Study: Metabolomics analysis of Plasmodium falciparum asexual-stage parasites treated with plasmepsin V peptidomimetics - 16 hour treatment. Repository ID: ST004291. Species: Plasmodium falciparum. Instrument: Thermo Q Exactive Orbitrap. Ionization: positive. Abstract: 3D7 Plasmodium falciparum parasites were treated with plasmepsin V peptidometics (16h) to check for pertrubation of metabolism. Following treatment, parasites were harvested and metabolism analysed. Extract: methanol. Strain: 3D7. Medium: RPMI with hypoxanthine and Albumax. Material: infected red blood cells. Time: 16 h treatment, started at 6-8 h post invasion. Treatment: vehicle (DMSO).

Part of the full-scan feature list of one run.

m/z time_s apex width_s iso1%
173.165 1660 9.1e4 6 -
225.185 1660 5.4e4 8 -
349.766 1661 2.5e5 11 -
177.054 1661 1.9e5 14 -
227.138 1661 1.8e5 16 -
358.917 1661 1.4e5 14 -
447.915 1661 1.3e5 21 -
288.253 1661 1.2e5 10 -
235.169 1661 1.1e5 7 -
412.795 1661 1.0e5 7 -
145.097 1661 1.0e5 8 -
195.065 1661 4.6e4 12 -
400.243 1662 2.5e5 5 -
430.887 1662 1.9e5 9 -
526.373 1662 1.8e5 8 -
277.730 1662 1.5e5 4 -
252.928 1662 1.4e5 13 -
230.174 1662 1.3e5 8 -
274.936 1662 1.1e5 10 -
146.117 1662 1.0e5 11 -
248.163 1662 5.6e4 13 -
98.984 1662 5.3e4 17 -
173.081 1663 2.6e5 16 -
205.086 1663 2.2e5 8 -
397.284 1663 1.5e5 22 -
253.191 1663 1.5e5 5 -
223.169 1663 1.3e5 6 -
215.165 1663 1.1e5 5 -
272.258 1663 1.0e5 7 -
227.084 1663 8.0e4 6 -
212.936 1663 7.7e4 9 -
340.093 1663 7.7e4 6 -
229.143 1663 7.4e4 7 -
123.055 1663 6.6e4 8 -
107.070 1663 6.0e4 6 -
216.232 1663 5.6e4 11 -
304.248 1664 3.9e5 25 23
171.149 1664 2.5e5 14 -
111.117 1664 2.2e5 9 -
340.329 1664 1.6e5 6 -
227.129 1664 1.5e5 8 -
301.140 1664 1.5e5 22 -
284.961 1664 1.4e5 7 -
171.113 1664 1.4e5 24 -
310.745 1664 1.4e5 8 -
217.180 1665 4.5e5 23 -
380.900 1665 2.2e5 6 -
129.127 1665 1.8e5 21 -
566.427 1665 1.7e5 6 -
449.911 1665 1.0e5 6 -
244.227 1666 3.0e5 12 -
226.180 1666 2.9e5 14 -
138.091 1666 2.1e5 17 -
163.075 1666 1.7e5 4 -
475.288 1666 1.2e5 6 -
462.850 1667 3.6e5 8 -
227.151 1667 3.4e5 10 -
142.122 1667 2.5e5 15 -
619.478 1667 2.5e5 15 -
129.102 1667 2.1e5 9 -
432.885 1667 2.0e5 9 -
383.216 1667 1.7e5 20 -
313.143 1667 1.5e5 19 -
144.982 1667 1.2e5 3 -
214.180 1667 9.4e4 9 -
135.101 1667 9.0e4 8 -
349.264 1668 4.3e5 29 -
454.848 1668 2.8e5 6 -
435.330 1668 2.6e5 5 -
331.001 1668 2.4e5 19 -
183.078 1668 1.0e5 15 -
239.161 1669 3.0e5 16 -
324.216 1669 2.6e5 26 -
499.403 1669 2.2e5 17 -
363.289 1669 1.3e5 8 -
200.074 1669 1.1e5 10 -
371.264 1669 1.1e5 6 -
193.142 1670 3.8e5 19 -
340.880 1670 3.7e5 24 -
716.829 1670 1.3e5 12 -
159.112 1670 1.0e5 10 -
235.136 1671 3.4e5 16 -
191.164 1671 2.6e5 8 -
262.164 1671 2.5e5 20 -
453.257 1671 4.2e5 8 -
380.875 1671 1.2e5 5 -
340.086 1671 9.3e4 6 -
405.198 1672 2.6e5 12 -
215.175 1673 2.6e5 14 -
391.282 1673 2.5e5 5 -
800.808 1673 1.4e5 7 -
172.169 1673 1.2e5 14 -
548.865 1674 2.4e5 7 -
453.467 1675 4.1e5 12 -
340.094 1675 3.1e5 12 -
266.232 1675 3.1e5 9 -
227.138 1675 3.0e5 6 -
401.263 1675 1.7e5 11 -
453.089 1675 1.6e5 12 -
357.282 1676 1.3e5 6 -
